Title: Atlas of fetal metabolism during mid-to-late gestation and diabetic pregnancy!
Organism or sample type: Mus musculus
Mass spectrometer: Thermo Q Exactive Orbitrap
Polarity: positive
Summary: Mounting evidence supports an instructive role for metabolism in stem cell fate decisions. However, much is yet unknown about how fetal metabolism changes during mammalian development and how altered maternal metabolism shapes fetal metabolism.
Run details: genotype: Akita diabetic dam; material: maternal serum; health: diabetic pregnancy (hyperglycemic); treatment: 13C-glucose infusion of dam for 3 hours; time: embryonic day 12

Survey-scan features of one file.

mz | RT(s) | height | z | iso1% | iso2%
349.2065 | 382 | 4.6e4 | - | - | -
155.1538 | 382 | 4.5e4 | - | - | -
874.5324 | 382 | 4.2e4 | 2 | 121 | -
236.0721 | 382 | 4.2e4 | - | - | -
219.0707 | 382 | 4.0e4 | - | - | -
206.0440 | 382 | 4.0e4 | - | - | -
329.0940 | 382 | 3.8e4 | - | - | -
973.8142 | 382 | 3.7e4 | 3 | 122 | -
382.1992 | 382 | 3.4e4 | - | - | -
173.0551 | 382 | 3.3e4 | - | - | -
873.1260 | 382 | 3.0e4 | - | - | -
171.1373 | 382 | 3.0e4 | - | - | -
146.9798 | 382 | 2.9e4 | - | - | -
414.2252 | 382 | 2.6e4 | - | - | -
396.9148 | 382 | 2.5e4 | - | - | -
182.0476 | 382 | 2.4e4 | - | - | -
434.0370 | 382 | 2.0e4 | - | - | -
144.1015 | 385 | 1.5e5 | - | - | -
247.1279 | 385 | 1.1e5 | - | - | -
386.1937 | 385 | 8.1e4 | - | - | -
230.1013 | 385 | 6.4e4 | - | - | -
150.0757 | 385 | 2.9e4 | - | - | -
872.0288 | 385 | 2.7e4 | - | - | -
208.1901 | 385 | 2.5e4 | - | - | -
385.1271 | 385 | 2.2e4 | - | - | -
286.1185 | 385 | 2.0e4 | - | - | -
163.0530 | 389 | 2.1e5 | - | - | -
875.8321 | 389 | 6.4e4 | 2 | 136 | -
175.0438 | 389 | 5.3e4 | - | - | -
874.9303 | 389 | 5.3e4 | 2 | 128 | -
112.0756 | 389 | 4.1e4 | - | - | -
175.1153 | 389 | 3.9e4 | - | - | -
276.1544 | 389 | 2.1e4 | - | - | -
391.9593 | 389 | 1.6e4 | - | - | -
276.1430 | 392 | 5.4e4 | - | - | -
147.0218 | 392 | 4.6e4 | - | - | -
182.1897 | 392 | 3.8e4 | - | - | -
104.0433 | 392 | 3.2e4 | - | - | -
104.0742 | 392 | 2.7e4 | - | - | -
129.0655 | 392 | 2.5e4 | - | - | -
